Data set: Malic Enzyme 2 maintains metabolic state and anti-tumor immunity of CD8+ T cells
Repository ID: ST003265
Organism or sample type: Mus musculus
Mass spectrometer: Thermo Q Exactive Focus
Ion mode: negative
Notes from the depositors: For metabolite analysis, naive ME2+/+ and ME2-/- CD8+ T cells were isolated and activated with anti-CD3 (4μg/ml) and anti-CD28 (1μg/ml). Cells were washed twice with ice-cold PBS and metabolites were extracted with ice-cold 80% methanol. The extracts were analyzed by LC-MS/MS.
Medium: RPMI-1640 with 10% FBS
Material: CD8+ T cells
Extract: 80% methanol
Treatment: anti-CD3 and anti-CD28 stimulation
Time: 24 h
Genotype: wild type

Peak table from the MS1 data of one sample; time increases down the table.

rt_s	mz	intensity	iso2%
861	390.805	2.5e5	-
861	700.982	2.4e5	-
861	254.891	2.3e5	-
861	159.966	2.3e5	-
861	432.873	2.3e5	-
861	628.828	2.1e5	-
861	394.860	1.9e5	-
861	362.891	1.8e5	-
861	530.851	1.8e5	-
861	100.965	1.8e5	-
861	156.965	1.7e5	-
861	524.845	1.7e5	-
861	314.804	1.6e5	-
861	157.019	1.6e5	-
861	378.905	1.5e5	-
861	322.899	1.5e5	-
861	472.751	1.4e5	-
863	392.018	1.4e6	-
863	192.958	8.9e5	-
863	278.929	8.4e5	18
863	429.974	6.4e5	-
863	238.860	2.6e5	-
863	323.029	2.5e5	-
863	416.842	2.1e5	-
863	587.031	1.4e5	-
863	286.880	1.4e5	-
863	296.883	1.4e5	-
864	578.011	1.4e6	-
864	236.861	1.1e6	-
864	760.080	5.4e5	-
864	334.896	3.8e5	-
864	675.988	3.5e5	-
864	300.049	2.5e5	-
864	256.939	2.1e5	-
864	374.774	2.0e5	-
864	700.059	1.9e5	-
864	610.114	1.5e5	-
864	277.034	1.5e5	-
864	314.989	1.4e5	-
865	413.979	6.9e5	-
865	160.950	6.5e5	-
865	115.004	4.5e5	-
865	347.040	3.0e5	-
865	116.960	2.7e5	-
865	230.914	2.3e5	-
865	290.968	1.9e5	-
865	374.831	1.5e5	-
865	401.131	1.5e5	-
865	270.849	1.4e5	-
865	264.914	1.4e5	-
865	120.017	1.4e5	-
867	376.023	1.8e6	-
867	629.136	6.0e5	-
867	220.887	5.7e5	-
867	161.046	5.0e5	-
867	236.919	4.8e5	-
867	371.539	4.5e5	-
867	225.062	3.4e5	-
867	318.865	2.9e5	-
867	398.005	2.3e5	-
867	358.800	2.0e5	-
867	160.977	2.0e5	-
867	165.020	2.0e5	-
867	156.996	1.4e5	-
868	333.060	9.7e5	-
868	375.039	7.0e5	-
868	272.089	5.0e5	-
868	360.049	4.5e5	-
868	588.076	2.6e5	-
868	302.891	1.7e5	-
868	261.060	1.7e5	-
868	229.012	1.3e5	-
869	127.001	2.0e6	-
869	176.984	8.0e5	-
869	262.956	5.7e5	-
869	359.065	5.2e5	-
869	322.045	5.0e5	-
869	201.021	2.4e5	-
869	256.996	2.1e5	-
869	142.996	1.3e5	-
871	88.988	2.0e6	-
871	259.023	1.2e6	-
871	214.892	8.8e5	-
871	292.915	6.7e5	-
871	194.938	5.8e5	-
872	374.844	2.0e6	-
872	276.867	2.0e6	-
872	191.020	1.6e6	-
872	276.941	1.4e6	-
872	254.959	1.1e6	-
872	330.880	9.4e5	-
872	450.839	9.3e5	-
872	236.949	8.0e5	-
872	236.874	7.4e5	-
872	334.851	7.3e5	-
872	276.950	6.4e5	-
872	269.249	6.1e5	-
872	358.945	6.0e5	-
872	198.984	5.9e5	-
872	336.878	5.7e5	-
872	208.947	5.1e5	-
872	254.885	4.6e5	-
872	178.960	4.0e5	-
872	296.886	4.0e5	-
872	396.909	3.9e5	-
872	253.218	3.8e5	-
872	196.929	3.8e5	-
872	274.904	3.4e5	-
873	472.821	2.1e6	-
873	292.924	1.7e6	-
873	592.781	1.5e6	-
873	516.785	1.4e6	-
873	396.826	1.3e6	-
873	636.744	1.2e6	-
873	158.926	1.1e6	-
873	240.947	1.0e6	-
873	614.762	1.0e6	-
873	356.833	9.2e5	-
873	80.963	8.5e5	-
873	278.932	8.4e5	-
873	178.940	5.8e5	-
873	196.951	4.8e5	-
874	527.818	1.7e6	-
874	740.729	1.6e6	-
874	538.809	1.6e6	-
874	532.842	1.6e6	-
874	674.783	1.5e6	-
874	467.838	1.5e6	-
874	549.800	1.5e6	-
874	516.827	1.4e6	-
874	647.777	1.4e6	-
874	460.818	1.3e6	-
874	494.803	1.3e6	-
874	218.933	1.3e6	-
874	429.841	1.2e6	-
874	587.797	1.2e6	-
874	438.837	1.0e6	-
874	300.867	9.4e5	-
874	316.910	7.9e5	-
874	538.767	7.8e5	-
874	338.892	7.6e5	-
874	636.786	6.5e5	-
874	458.852	6.4e5	-
874	118.952	5.4e5	-
874	557.786	5.1e5	-
874	508.798	4.9e5	-
874	538.797	3.6e5	-
874	374.836	3.2e5	-
876	306.898	2.1e6	-
876	418.891	2.1e6	-
876	511.802	2.0e6	-
876	762.711	1.9e6	-
876	322.848	1.9e6	-
876	489.820	1.8e6	-
876	503.815	1.8e6	-
876	391.843	1.7e6	-
876	440.832	1.6e6	-
876	266.906	1.6e6	-
876	560.790	1.4e6	-
876	426.857	1.3e6	-
876	533.784	1.3e6	-
876	571.781	1.2e6	-
876	582.773	1.1e6	-
876	262.897	7.4e5	-
876	658.768	7.2e5	-
876	200.922	7.2e5	-
876	404.876	6.6e5	-
876	631.761	5.9e5	-
876	680.750	4.8e5	-
876	450.819	4.7e5	-
876	360.874	4.5e5	-
877	484.920	2.1e6	-
877	141.012	2.0e6	-
877	384.823	1.7e6	-
877	473.846	1.7e6	-
877	582.814	1.7e6	-
877	686.716	1.7e6	-
877	746.737	1.7e6	-
877	288.888	1.6e6	-
877	555.808	1.6e6	-
877	324.885	1.5e6	-
877	768.718	1.5e6	-
877	784.693	1.5e6	-
877	448.840	1.4e6	-
877	421.854	1.1e6	-
877	560.833	1.1e6	-
877	495.870	1.0e6	-
877	547.863	9.8e5	-
877	482.800	9.8e5	-
877	514.806	9.7e5	-
877	604.796	8.6e5	-
877	473.804	8.1e5	-
877	388.902	7.9e5	-
877	444.845	7.6e5	-
877	530.008	7.5e5	-
877	78.958	7.3e5	-
877	316.740	7.0e5	-
877	344.831	6.9e5	-
877	604.880	6.8e5	-
877	545.982	6.0e5	-
